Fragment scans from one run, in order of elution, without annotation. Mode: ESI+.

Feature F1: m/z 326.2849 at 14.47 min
325.273	9
326.105	1
326.192	6
326.285	100
326.343	5
326.379	47

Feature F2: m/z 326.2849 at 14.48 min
175.127	7
183.083	6
186.235	18
194.150	30
200.104	7
230.163	8
240.297	9
255.132	10
256.084	22
262.268	7
266.097	16
280.190	6
281.216	19
283.242	6
284.349	21
285.217	6
289.254	15
290.254	7
291.263	30
294.230	12
308.240	100
309.342	27

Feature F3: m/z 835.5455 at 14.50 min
120.966	11
168.027	22
225.221	3
266.005	100
272.297	3
570.549	30
592.529	5

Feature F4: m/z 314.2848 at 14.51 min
313.273	6
313.331	2
313.367	2
314.017	1
314.098	2
314.159	1
314.192	11
314.215	1
314.230	1
314.285	100
314.373	1

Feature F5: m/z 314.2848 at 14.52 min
95.133	19
114.118	19
124.036	16
127.171	18
142.092	27
148.988	25
150.008	13
182.060	25
184.003	19
201.219	15
206.048	25
239.142	11
244.195	31
254.284	59
255.262	24
272.063	21
278.206	20
279.170	27
282.238	16
286.120	10
296.285	96
297.254	100

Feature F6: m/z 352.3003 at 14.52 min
351.287	14
351.336	4
352.212	5
352.301	100
352.342	2
352.357	2
352.383	1

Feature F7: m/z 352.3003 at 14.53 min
100.087	17
141.112	12
171.174	33
172.170	23
173.069	80
194.042	13
218.181	30
219.178	37
220.175	76
225.243	36
227.934	15
268.296	15
270.227	67
276.024	13
279.115	15
292.227	34
294.044	20
310.183	44
319.034	12
333.673	19
334.298	83
335.142	100

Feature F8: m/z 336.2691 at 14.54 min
335.164	1
335.258	15
335.343	21
336.081	1
336.175	4
336.236	2
336.270	100
336.348	6

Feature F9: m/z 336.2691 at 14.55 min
168.058	11
177.220	9
193.201	8
198.251	10
199.992	10
210.143	18
221.215	14
222.227	9
224.169	12
225.226	11
234.138	20
238.170	22
252.224	12
266.294	11
277.230	10
278.062	11
294.324	37
301.194	28
309.262	13
318.294	27
319.318	100
327.173	15

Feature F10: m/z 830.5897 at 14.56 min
207.874	18
227.266	23
255.122	100
283.121	82
365.270	8
528.211	19
548.294	39
570.560	14
623.463	15
645.448	61
670.830	11
702.966	9
716.503	11
743.536	25
757.591	28
790.565	8
791.657	21
809.786	11
812.351	11
813.413	35
814.205	18
820.858	17

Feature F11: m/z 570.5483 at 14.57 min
121.023	4
123.019	4
134.990	12
137.037	4
149.071	5
151.104	3
153.186	2
158.158	4
163.103	3
172.169	3
177.227	2
207.228	4
225.172	46
254.240	24
271.327	6
272.254	100
283.215	2
328.318	16
371.206	3
496.527	11
514.505	3

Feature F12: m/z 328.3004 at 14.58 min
327.196	1
327.289	31
327.347	1
327.383	15
328.086	1
328.114	1
328.176	2
328.207	14
328.242	1
328.301	100
328.387	2

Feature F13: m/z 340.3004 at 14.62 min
339.196	1
339.289	30
339.342	3
340.115	1
340.207	8
340.301	100
340.334	1
340.352	4
340.383	1
340.396	1

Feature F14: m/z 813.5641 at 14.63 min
328.291	18
396.365	16
439.190	16
569.897	22
570.700	88
572.427	19
598.452	32
698.887	46
701.597	100
722.605	18
725.569	16
737.640	26
743.543	30
753.751	16
754.568	18
776.667	23
787.713	29
790.615	43
794.620	19
795.896	45
799.521	21
802.851	19

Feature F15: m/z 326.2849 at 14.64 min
325.182	1
325.273	9
326.108	1
326.192	5
326.285	100
326.344	6
326.379	52

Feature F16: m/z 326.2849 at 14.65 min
119.983	21
147.071	13
179.186	12
183.126	21
194.189	25
226.259	16
227.192	10
234.175	10
252.315	29
266.143	23
270.175	12
273.157	10
280.127	19
281.206	24
282.155	10
284.339	26
290.102	10
291.181	12
298.355	12
307.228	48
308.217	100
309.228	84

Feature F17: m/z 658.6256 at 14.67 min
333.341	22
335.349	100
336.352	20
351.370	58
640.608	16

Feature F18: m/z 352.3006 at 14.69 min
351.289	13
351.336	1
352.215	4
352.301	100
352.385	1

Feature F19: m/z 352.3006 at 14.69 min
95.095	13
97.045	13
151.145	18
159.083	22
171.212	43
173.096	88
179.163	13
218.127	72
219.149	76
220.172	100
221.785	16
228.256	15
249.193	12
253.183	19
268.240	13
293.195	21
296.127	35
307.343	18
317.341	13
322.099	14
335.315	76
337.239	18

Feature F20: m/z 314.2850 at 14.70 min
313.274	5
313.331	3
313.367	2
314.017	1
314.100	3
314.160	1
314.193	12
314.231	1
314.286	100

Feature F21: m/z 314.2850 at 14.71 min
95.024	16
109.097	5
131.094	13
137.181	12
138.021	6
142.068	32
152.111	6
160.023	7
165.173	6
205.051	8
205.969	14
208.047	12
211.056	16
225.054	26
240.215	15
252.268	15
258.270	11
268.270	7
278.196	9
279.110	25
296.202	100
297.216	78

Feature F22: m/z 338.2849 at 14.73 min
97.101	1
256.265	1
303.307	2
321.316	2
338.286	100

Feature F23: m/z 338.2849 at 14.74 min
95.131	2
111.063	3
114.059	2
123.103	3
125.057	2
142.183	3
156.133	3
163.122	3
177.200	4
191.170	3
198.206	3
205.165	2
212.264	2
226.094	6
240.086	5
256.197	15
268.328	6
282.305	4
303.243	53
320.091	6
321.277	100

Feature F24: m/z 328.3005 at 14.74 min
327.289	25
327.347	2
327.382	12
328.083	1
328.114	1
328.177	2
328.208	11
328.243	1
328.301	100
328.386	2

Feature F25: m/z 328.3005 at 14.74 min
127.094	19
160.042	24
177.966	16
187.012	19
187.997	11
199.199	9
225.921	13
228.087	14
230.275	18
246.917	12
251.155	26
257.212	9
265.326	10
267.228	16
270.005	11
283.309	27
286.337	33
293.202	11
296.172	17
299.166	8
309.188	15
310.340	100

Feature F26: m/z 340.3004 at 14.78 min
339.194	1
339.289	24
339.343	3
340.207	7
340.301	100
340.335	1
340.353	4
340.398	1

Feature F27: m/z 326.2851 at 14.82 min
325.273	9
326.096	1
326.193	6
326.228	1
326.286	100
326.344	6
326.379	53

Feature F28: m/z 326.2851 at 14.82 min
102.127	3
109.077	4
137.012	2
141.115	3
188.226	4
194.141	8
207.128	8
223.113	4
234.276	5
252.191	3
252.835	3
256.297	5
263.135	6
266.186	5
278.039	2
281.328	4
283.171	3
284.224	24
295.274	3
307.155	4
308.280	100
309.203	56

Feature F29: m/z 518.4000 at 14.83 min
119.990	54
150.032	54
163.975	83
167.809	54
272.018	54
351.290	100
353.308	63
429.514	59
441.858	54
456.824	61

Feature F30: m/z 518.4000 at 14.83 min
196.232	8
239.216	21
267.337	42
321.374	8
343.338	7
350.356	25
351.325	32
352.381	14
383.004	11
398.379	7
431.427	27
452.358	14
458.367	10
460.074	19
460.970	14
462.548	22
469.519	12
481.365	8
483.385	11
500.489	100
501.469	41
509.998	13

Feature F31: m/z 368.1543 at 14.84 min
199.966	100

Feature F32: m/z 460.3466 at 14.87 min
132.068	19
167.073	25
260.194	23
261.144	22
278.218	19
292.165	34
293.094	34
311.213	24
345.262	38
348.208	34
362.390	24
364.393	49
366.421	24
394.894	26
403.237	19
404.250	100
426.476	17
428.178	23
442.326	61
443.062	22
445.391	22
451.554	17

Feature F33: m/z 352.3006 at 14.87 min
351.289	12
351.339	2
352.214	4
352.267	2
352.301	100

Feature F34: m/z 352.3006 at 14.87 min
121.129	13
140.157	14
145.082	13
159.115	15
169.040	21
171.145	85
172.092	27
173.181	37
200.146	18
218.147	48
220.107	42
228.090	14
270.198	45
296.129	18
306.845	36
307.891	23
317.215	27
324.256	19
333.218	13
334.367	51
335.281	100
343.767	13

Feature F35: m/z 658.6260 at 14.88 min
333.300	14
335.312	100
336.334	16
351.333	39
626.588	14
640.626	12

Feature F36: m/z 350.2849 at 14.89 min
115.094	1
133.105	1
135.084	1
143.089	1
171.120	10
218.158	2
350.285	100

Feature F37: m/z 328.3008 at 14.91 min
327.289	23
327.347	10
327.384	13
328.084	1
328.116	1
328.176	2
328.207	12
328.243	1
328.268	1
328.301	100
328.349	1
328.387	1

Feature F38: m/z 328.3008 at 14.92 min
117.126	69
134.098	8
145.934	12
181.135	9
185.211	7
187.157	14
240.161	10
248.152	10
252.058	7
252.914	14
257.099	12
258.245	9
268.180	17
268.953	24
270.304	23
272.187	34
282.306	26
283.342	30
286.229	16
310.165	34
311.130	100
322.019	9

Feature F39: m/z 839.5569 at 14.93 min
199.124	12
282.993	10
309.076	18
384.459	9
434.106	12
449.238	11
461.332	12
564.350	26
571.213	12
586.355	12
624.597	12
640.505	34
654.566	54
694.503	21
729.431	7
753.457	15
754.434	9
759.437	7
780.902	13
807.374	12
821.616	100
822.722	14

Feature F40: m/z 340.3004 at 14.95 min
339.194	1
339.289	21
339.343	2
340.117	1
340.208	5
340.301	100
340.332	1
340.353	2
340.381	1
340.398	1

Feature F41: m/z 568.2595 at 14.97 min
157.058	4
167.960	6
169.204	3
177.102	5
183.137	6
195.134	3
197.062	4
233.237	4
243.212	22
245.178	9
261.131	23
263.133	9
267.193	9
277.225	14
295.140	100
305.353	7
307.324	11
339.329	5
357.301	5
401.202	15
549.713	3
551.357	5

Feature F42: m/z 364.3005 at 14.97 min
282.281	1
364.301	100

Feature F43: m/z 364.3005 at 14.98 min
123.116	10
149.084	18
163.126	11
199.224	6
202.123	7
210.241	8
215.121	7
238.260	7
247.126	18
248.154	14
254.270	39
266.171	20
279.202	11
282.319	37
284.354	65
290.349	52
294.350	14
301.179	11
308.250	23
322.217	18
346.398	100
347.401	27

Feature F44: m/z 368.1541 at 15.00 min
199.966	100
285.299	5

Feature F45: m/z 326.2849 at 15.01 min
325.273	9
326.100	1
326.192	7
326.285	100
326.341	13
326.378	60

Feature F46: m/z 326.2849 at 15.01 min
140.101	7
149.126	8
183.067	8
200.019	11
214.030	9
218.134	9
220.037	7
244.068	8
250.088	14
251.041	5
255.315	15
266.968	6
269.323	9
281.184	14
282.254	12
283.191	11
284.138	7
290.176	13
294.223	5
297.292	9
308.224	100
309.181	47

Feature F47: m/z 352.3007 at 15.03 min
351.289	13
351.338	2
352.115	1
352.217	4
352.268	1
352.301	100

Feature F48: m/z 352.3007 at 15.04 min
131.119	10
171.131	38
172.150	18
173.106	29
218.032	26
219.072	16
220.041	54
251.212	15
265.309	17
268.153	11
282.105	11
291.195	19
296.126	16
306.007	11
306.667	9
316.237	23
322.307	12
324.180	10
334.134	72
335.282	100
336.139	22
338.414	12

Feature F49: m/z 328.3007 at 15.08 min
327.194	1
327.289	19
327.347	2
327.382	11
328.112	1
328.176	2
328.207	9
328.301	100
328.358	1
328.375	1

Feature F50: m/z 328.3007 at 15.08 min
72.059	25
81.101	9
111.129	8
117.153	13
173.102	8
198.056	9
210.941	9
229.275	11
240.009	17
242.222	10
246.079	8
250.826	18
267.304	18
268.131	31
269.810	20
283.314	10
284.232	7
285.983	11
293.324	17
301.155	7
310.267	67
311.189	100

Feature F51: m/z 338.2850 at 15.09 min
256.265	1
303.307	1
321.316	1
338.286	100

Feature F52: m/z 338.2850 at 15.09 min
125.010	3
135.173	2
137.152	2
142.133	2
149.129	3
170.194	3
191.210	2
198.200	5
205.145	2
207.223	2
212.270	3
226.254	3
254.278	6
256.272	26
268.303	10
279.208	6
303.378	51
316.184	2
320.118	10
321.313	100
321.949	4

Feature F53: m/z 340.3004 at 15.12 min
339.194	1
339.289	18
339.323	1
339.354	1
340.208	5
340.240	1
340.269	1
340.301	100
340.361	2

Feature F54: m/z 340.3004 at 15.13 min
97.002	10
120.922	8
125.088	8
135.118	11
149.086	8
186.128	7
195.093	7
209.116	7
210.028	9
219.091	6
247.255	9
256.250	14
265.237	12
266.257	7
277.200	17
280.284	22
283.303	15
298.303	21
304.333	18
306.159	8
322.313	100
323.259	47

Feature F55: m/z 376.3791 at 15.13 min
138.092	100

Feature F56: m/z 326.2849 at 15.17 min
325.273	10
326.098	1
326.193	6
326.286	100
326.343	32
326.379	67

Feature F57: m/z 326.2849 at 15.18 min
88.038	10
111.130	12
123.051	11
137.080	10
158.904	11
182.864	11
189.101	9
237.155	10
252.162	12
266.012	14
267.287	15
279.250	17
280.230	19
281.346	8
282.227	18
283.172	12
284.354	9
285.288	12
291.094	10
294.160	14
308.289	100
309.132	63

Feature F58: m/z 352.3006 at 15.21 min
115.131	9
133.052	14
139.159	9
159.111	8
172.106	12
173.131	86
192.207	36
202.212	21
219.234	25
220.220	53
255.292	21
268.242	17
274.104	11
277.327	16
278.338	14
282.300	8
292.724	17
293.334	13
321.117	10
333.680	15
335.367	100
350.368	13

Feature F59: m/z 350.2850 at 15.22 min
133.104	1
143.088	1
171.121	11
218.158	2
350.285	100

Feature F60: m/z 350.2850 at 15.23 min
143.128	5
171.054	100
218.072	79
248.199	2
252.227	2
266.277	2
279.216	2
280.118	3
290.207	3
308.265	3
332.209	3
333.212	4

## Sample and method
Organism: Homo sapiens
Mass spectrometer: LTQ Orbitrap Velos
Preparation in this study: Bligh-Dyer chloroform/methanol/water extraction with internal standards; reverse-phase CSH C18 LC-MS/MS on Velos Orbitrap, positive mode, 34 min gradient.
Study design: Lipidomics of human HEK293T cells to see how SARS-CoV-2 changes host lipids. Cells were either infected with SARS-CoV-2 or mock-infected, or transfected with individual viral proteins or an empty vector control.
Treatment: SARS-CoV-2 infection (USA-WA1/2020)
Material: cells
Strain: HEK293T-ACE2
Data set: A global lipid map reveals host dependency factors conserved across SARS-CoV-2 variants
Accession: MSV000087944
